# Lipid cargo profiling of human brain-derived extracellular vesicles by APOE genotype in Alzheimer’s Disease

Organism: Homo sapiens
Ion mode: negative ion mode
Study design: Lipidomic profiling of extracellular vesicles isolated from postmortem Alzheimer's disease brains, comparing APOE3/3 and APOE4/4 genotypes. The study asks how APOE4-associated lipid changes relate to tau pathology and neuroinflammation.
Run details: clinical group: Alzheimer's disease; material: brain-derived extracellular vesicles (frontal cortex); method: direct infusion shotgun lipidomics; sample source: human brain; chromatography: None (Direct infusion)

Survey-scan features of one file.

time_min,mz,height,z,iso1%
1.86,620.946,7.0e4,-,-
1.86,890.934,6.8e4,-,-
1.87,641.949,6.5e4,-,-
1.88,681.525,7.1e4,-,-
1.88,939.838,6.4e4,-,-
1.88,926.429,9.2e4,-,-
1.88,751.529,7.5e4,-,-
1.88,709.441,7.4e4,-,-
1.88,660.555,7.0e4,-,-
1.88,822.635,6.3e4,-,-
1.89,807.503,8.1e4,-,-
1.89,755.543,8.0e4,-,-
1.89,715.005,7.0e4,-,-
1.93,909.932,6.7e4,-,-
1.93,821.537,6.2e4,-,-
1.94,558.956,9.0e4,-,-
1.94,763.527,8.7e4,-,-
1.94,843.436,8.5e4,-,-
1.94,843.633,7.5e4,-,-
1.94,594.342,7.5e4,-,-
1.94,741.944,7.2e4,-,-
1.95,889.583,7.2e4,-,-
1.95,856.537,6.9e4,-,-
1.96,878.668,8.8e4,-,-
1.96,794.952,6.6e4,-,-
1.96,853.848,6.5e4,-,-
1.96,791.941,6.2e4,-,-
1.97,898.510,7.7e4,-,-
1.98,798.566,6.8e4,-,-
1.99,691.947,8.3e4,-,-
1.99,872.567,8.2e4,-,-
1.99,909.644,6.9e4,-,-
1.99,988.846,6.5e4,-,-
1.99,715.004,6.5e4,-,-
1.99,845.612,6.5e4,-,-
1.99,574.958,6.1e4,-,-
2.00,725.514,6.8e4,-,-
2.01,694.476,9.6e4,-,-
2.01,710.448,7.4e4,-,-
2.01,807.503,6.7e4,-,-
2.02,826.561,1.1e5,-,-
2.02,934.945,8.6e4,-,-
2.02,686.605,8.3e4,-,-
2.02,828.540,7.6e4,-,-
2.02,641.351,7.6e4,-,-
2.02,931.639,6.5e4,-,-
2.02,647.467,6.4e4,-,-
2.08,976.426,8.4e4,-,-
2.09,840.534,7.8e4,-,-
2.09,778.541,7.3e4,-,-
2.09,881.521,6.2e4,-,-
2.10,723.498,1.0e5,-,-
2.10,850.558,6.9e4,-,-
2.10,656.512,6.8e4,-,-
2.10,870.551,6.1e4,-,-
2.11,739.510,8.2e4,-,-
2.11,603.477,7.7e4,-,-
2.11,627.477,7.0e4,-,-
2.11,837.624,6.9e4,-,-
2.11,681.524,6.5e4,-,-
2.11,660.236,6.3e4,-,-
2.11,781.538,6.2e4,-,-
2.12,643.556,8.3e4,-,-
2.12,878.667,6.8e4,-,-
2.13,742.498,1.0e5,-,-
2.13,851.660,8.5e4,-,-
2.13,819.493,7.8e4,-,-
2.13,826.490,7.6e4,-,-
2.13,810.440,7.2e4,2,110
2.13,853.848,6.8e4,-,-
2.13,860.657,6.6e4,-,-
2.13,725.514,6.5e4,-,-
2.14,728.525,6.7e4,-,-
2.15,573.332,6.8e4,-,-
2.16,686.605,9.2e4,-,-
2.16,988.847,7.4e4,-,-
2.17,882.515,6.4e4,-,-
2.22,724.990,1.0e5,-,-
2.22,720.861,9.3e4,-,-
2.22,709.441,1.0e5,-,-
2.22,826.563,7.2e4,-,-
2.22,763.527,6.9e4,-,-
2.23,893.539,8.7e4,-,-
2.23,904.953,8.0e4,-,-
2.25,926.429,1.9e5,-,-
2.25,853.848,6.4e4,-,-
2.26,567.951,2.2e5,-,-
2.26,848.654,2.0e5,-,-
2.26,876.432,2.0e5,-,-
2.26,798.531,8.5e4,-,-
2.26,636.958,6.7e4,-,-
2.26,957.926,6.6e4,-,-
2.27,592.950,7.6e5,-,-
2.27,676.949,2.9e5,-,-
2.27,793.439,1.8e5,-,-
2.27,760.443,1.5e5,-,-
2.27,700.941,1.4e5,-,-
2.27,852.507,8.9e4,-,-
2.27,779.581,8.7e4,-,-
2.28,660.450,2.0e5,-,-
2.28,684.946,1.6e5,-,-
2.28,574.958,1.5e5,-,-
2.28,728.907,1.3e5,-,-
2.28,874.933,1.0e5,-,-
2.28,833.932,9.7e4,-,-
2.28,914.586,7.9e4,-,-
2.28,807.504,7.1e4,-,-
2.29,559.954,9.1e5,-,-
2.29,642.947,7.9e5,-,-
2.29,576.955,4.5e5,-,-
2.29,908.926,3.6e5,-,-
2.29,776.438,2.2e5,2,87
2.29,767.939,1.6e5,-,-
2.29,650.944,1.5e5,-,-
2.29,641.949,1.4e5,-,-
2.29,810.440,1.3e5,2,57
2.29,591.952,1.2e5,-,-
2.29,933.925,1.0e5,-,-
2.29,756.938,7.2e4,-,-
2.29,763.527,6.8e4,-,-
2.29,692.944,7.4e5,-,-
2.29,626.952,3.5e5,2,40
2.29,975.924,3.5e5,-,-
2.29,808.932,3.3e5,-,-
2.29,992.925,2.7e5,-,-
2.29,758.935,2.2e5,-,-
2.29,593.452,2.0e5,-,-
2.29,909.428,1.5e5,-,-
2.29,590.952,1.5e5,-,-
2.29,800.935,1.4e5,-,-
2.29,841.933,1.3e5,-,-
2.29,992.421,1.3e5,1,76
2.29,924.930,1.2e5,-,-
2.29,577.456,1.2e5,-,-
2.29,824.938,1.1e5,-,-
2.29,956.925,1.0e5,-,-
2.29,983.922,9.3e4,-,-
2.29,934.946,7.2e4,-,-
2.29,594.342,7.2e4,-,-
2.30,609.951,8.5e5,-,-
2.30,659.948,7.1e5,-,-
2.30,892.932,4.0e5,-,-
2.30,959.425,1.5e5,2,88
2.30,595.917,1.0e5,-,-
2.30,695.910,8.2e4,-,-
2.30,944.889,7.7e4,-,-
2.31,726.441,1.8e5,-,-
2.31,708.938,1.3e5,-,-
2.31,750.938,1.3e5,-,-
2.31,734.943,1.2e5,-,-
2.32,875.931,5.1e5,-,-
2.32,560.455,2.6e5,-,-
2.32,754.943,2.3e5,-,-
2.32,720.941,1.8e5,-,-
2.32,741.944,1.5e5,-,-
2.32,850.931,1.2e5,-,-
2.32,618.967,1.1e5,-,-
2.32,638.954,8.7e4,-,-
2.33,742.941,6.9e5,-,-
2.33,775.937,5.4e5,-,-
2.33,709.945,5.2e5,-,-
2.33,842.935,4.7e5,-,-
2.33,854.936,2.1e5,-,-
2.33,667.946,2.0e5,-,-
2.33,843.436,1.7e5,-,-
2.33,608.954,1.6e5,-,-
2.33,811.900,1.6e5,-,-
2.33,990.927,1.3e5,-,-
2.33,856.932,1.2e5,-,-
2.33,724.947,1.1e5,-,-
2.33,814.526,9.4e4,-,-
2.34,643.449,2.2e5,-,-
2.34,991.919,2.1e5,-,-
2.34,867.933,1.1e5,-,-
2.34,804.939,1.0e5,-,-
2.34,686.605,9.9e4,-,-
2.35,792.938,6.0e5,-,-
2.35,654.949,2.7e5,-,-
2.35,610.452,2.3e5,-,-
2.35,617.948,2.1e5,-,-
2.35,634.949,1.7e5,-,-
2.35,676.444,1.5e5,1,46
2.35,911.893,1.2e5,-,-
2.35,600.947,9.9e4,-,-
2.35,886.924,9.4e4,-,-
2.35,761.903,8.8e4,-,-
2.35,925.928,4.2e5,-,-
2.35,958.923,4.0e5,-,-
2.35,693.446,2.8e5,-,-
2.35,743.443,2.2e5,-,-
2.35,726.946,2.2e5,-,-
2.35,826.436,2.0e5,-,-
2.35,575.948,1.9e5,-,-
2.35,624.955,1.9e5,-,-
2.35,909.932,1.9e5,-,-
2.35,986.918,1.5e5,-,-
2.35,859.431,1.4e5,2,155
2.35,658.952,1.4e5,-,-
2.35,678.909,1.4e5,-,-
2.35,601.953,1.2e5,-,-
2.35,828.900,1.1e5,-,-
2.35,788.945,1.1e5,-,-
2.35,976.931,1.0e5,-,-
2.35,586.961,1.0e5,-,-
2.35,791.542,9.4e4,-,-
2.35,845.568,8.7e4,-,-
2.35,670.960,7.9e4,-,-
2.35,636.958,6.8e4,-,-
2.36,675.942,4.0e5,-,-
2.36,858.929,3.2e5,1,69
2.36,942.928,3.1e5,-,-
2.36,920.927,2.5e5,-,-
2.36,584.953,2.5e5,-,-
2.36,558.956,1.8e5,-,-
2.36,790.940,1.5e5,-,-
2.36,680.958,1.5e5,-,-
2.36,778.903,1.4e5,-,-
2.36,943.430,1.4e5,-,-
2.36,890.934,1.3e5,-,-
2.36,780.952,1.3e5,-,-
2.36,628.912,1.0e5,-,-
2.36,883.929,9.1e4,-,-
2.36,768.958,7.8e4,-,-
2.37,941.923,1.9e5,2,60
2.37,928.894,7.7e4,-,-
2.37,582.284,6.8e4,-,-
2.38,974.921,1.0e5,-,-
2.39,725.940,5.5e5,-,-
2.39,976.426,2.0e5,-,-
2.39,891.926,1.8e5,-,-
2.39,817.936,1.4e5,-,-
2.39,759.437,1.2e5,-,-
2.39,878.897,1.1e5,-,-
2.39,880.946,8.1e4,-,-
2.40,580.964,2.0e5,-,-
2.40,820.934,2.0e5,-,-
2.40,710.447,1.9e5,-,-
2.40,688.951,1.2e5,-,-
2.40,645.913,1.0e5,-,-
2.40,640.949,9.8e4,-,-
2.40,860.437,8.9e4,-,-
2.40,686.955,8.0e4,-,-
2.40,794.569,7.8e4,-,-
2.41,825.934,5.3e5,-,-
2.41,759.942,4.0e5,-,-
2.41,625.945,3.4e5,-,-
2.41,954.930,2.2e5,-,-
2.41,774.939,9.0e4,-,-
2.41,888.939,8.3e4,-,-
2.41,970.923,6.1e4,-,-
2.42,554.955,1.8e5,-,-
2.42,691.947,1.8e5,-,-
2.42,690.946,1.6e5,-,-
2.42,588.957,1.5e5,-,-
2.42,893.433,1.4e5,-,-
2.42,704.946,1.2e5,-,-
2.42,961.890,1.1e5,-,-
2.42,770.938,9.1e4,-,-
2.42,782.534,6.2e4,-,-
2.42,904.931,8.7e4,-,-
2.42,870.929,7.5e4,-,-
2.42,630.961,6.8e4,-,-
2.43,577.265,6.2e4,-,-
2.44,717.528,8.6e4,-,-
2.44,826.563,8.1e4,-,-
2.44,840.534,7.8e4,-,-
2.44,943.804,7.1e4,-,-
2.45,604.952,1.4e5,-,-
2.46,809.939,3.3e5,-,-
2.46,670.944,8.3e4,-,-
2.46,957.926,8.1e4,-,-
2.46,952.933,6.5e4,-,-
2.47,791.941,1.6e5,-,-
2.47,573.332,6.5e4,-,-
2.48,717.942,1.8e5,-,-
2.48,861.896,1.3e5,-,-
2.48,551.956,1.1e5,-,-
2.48,724.990,8.4e4,-,-
2.49,568.970,1.3e5,-,-
2.49,668.964,9.8e4,-,-
2.49,934.946,8.2e4,-,-
2.51,900.928,1.2e5,-,-
2.51,820.515,7.4e4,-,-
2.51,853.848,7.1e4,-,-
2.52,565.440,2.4e6,1,41
2.52,568.440,3.2e5,-,-
2.52,620.947,1.2e5,-,-
2.52,795.598,1.1e5,-,-
2.52,950.925,1.1e5,-,-
2.52,809.434,1.1e5,-,-
2.52,626.447,1.1e5,-,-
2.52,903.610,1.1e5,-,-
2.52,818.630,1.0e5,-,-
2.52,852.506,1.0e5,-,-
2.52,866.660,1.0e5,-,-
2.52,651.477,9.2e4,-,-
2.52,725.478,8.6e4,-,-
2.52,874.932,8.5e4,-,-
2.52,914.587,8.5e4,-,-
2.52,760.552,8.5e4,-,-
2.52,755.544,8.2e4,-,-
2.52,888.938,7.2e4,-,-
2.52,898.510,6.6e4,-,-
2.52,860.675,6.6e4,-,-
2.53,581.435,1.6e5,1,42
2.53,575.959,1.4e5,-,-
2.53,865.504,8.8e4,-,-
2.53,594.342,8.1e4,-,-
2.53,668.577,6.7e4,-,-
2.54,604.517,9.7e4,-,-
2.54,774.939,6.8e4,-,-
2.54,556.305,6.3e4,-,-
2.55,824.937,9.7e4,-,-
2.55,622.373,7.2e4,-,-
2.56,660.236,8.3e4,-,-
2.56,917.929,7.2e4,-,-
2.56,768.958,8.6e4,-,-
2.59,567.447,1.3e5,-,-
2.59,934.945,8.4e4,-,-
2.59,924.928,8.2e4,-,-
2.59,840.534,7.2e4,-,-
2.59,872.567,6.9e4,-,-
2.60,695.911,7.7e4,-,-
2.61,878.668,9.0e4,-,-
2.61,860.437,7.9e4,-,-
2.62,599.427,9.5e4,-,-
2.62,724.989,8.1e4,-,-
2.62,641.351,7.1e4,-,-
2.62,911.893,6.7e4,-,-
2.63,597.430,2.6e5,-,-
2.63,575.959,9.6e4,-,-
2.63,828.578,9.4e4,-,-
2.63,853.848,9.0e4,-,-
2.63,992.422,8.9e4,-,-
2.63,798.531,8.3e4,-,-
2.63,656.512,7.0e4,-,-
2.63,914.586,7.0e4,-,-
2.63,794.951,6.9e4,-,-
2.64,810.441,7.1e4,-,-
2.65,567.437,6.8e5,-,-
2.65,729.564,1.0e5,-,-
2.65,788.584,7.9e4,-,-
2.65,562.315,7.4e4,-,-
2.65,681.525,6.2e4,-,-
2.66,796.563,2.2e5,-,-
2.66,804.956,8.0e4,-,-
2.66,954.844,6.7e4,-,-
2.67,791.942,7.1e4,-,-
2.68,598.433,1.3e5,-,-
2.68,763.527,8.2e4,-,-
2.68,860.596,7.9e4,-,-
2.68,826.491,7.7e4,-,-
2.68,865.504,7.6e4,-,-
2.69,658.951,8.2e4,-,-
2.70,850.667,1.0e5,-,-
2.70,779.581,1.0e5,-,-
2.70,589.498,9.5e4,-,-
2.70,798.567,8.5e4,-,-
2.70,794.569,8.0e4,-,-
2.70,681.504,7.9e4,-,-
2.70,668.577,7.6e4,-,-
2.70,626.447,6.8e4,-,-
2.70,835.648,6.1e4,-,-
2.70,814.525,1.0e5,-,-
2.70,778.518,1.0e5,-,-
2.70,741.506,9.3e4,-,-
2.70,821.518,7.5e4,-,-
2.70,845.568,7.1e4,-,-
2.70,843.633,6.2e4,-,-
2.71,618.967,7.4e4,-,-
2.73,818.534,7.9e4,-,-
2.73,840.534,7.1e4,-,-
2.74,860.674,7.3e4,-,-
2.74,902.936,6.4e4,-,-
2.75,821.858,6.6e4,-,-
2.78,847.664,8.2e4,-,-
2.78,651.477,7.6e4,-,-
2.79,650.368,6.2e4,-,-
2.80,934.539,6.9e4,-,-
2.80,821.536,6.8e4,-,-
2.80,850.558,6.5e4,-,-
2.81,755.543,7.5e4,-,-
2.83,794.568,6.7e4,-,-
2.83,658.949,6.6e4,-,-
2.84,752.502,6.3e4,-,-
2.87,851.660,7.0e4,-,-
2.89,634.337,6.1e4,-,-
2.90,686.605,7.8e4,-,-
2.90,742.498,7.2e4,-,-
2.90,767.940,6.2e4,-,-
2.90,603.477,6.2e4,-,-
2.90,830.594,8.4e4,-,-
2.92,911.566,7.0e4,-,-
2.92,835.570,6.7e4,-,-
2.93,659.539,7.9e4,-,-
2.93,688.267,7.5e4,-,-
2.93,627.477,6.8e4,-,-
2.93,830.556,6.5e4,-,-
2.93,832.515,6.4e4,-,-
2.93,740.538,6.3e4,-,-
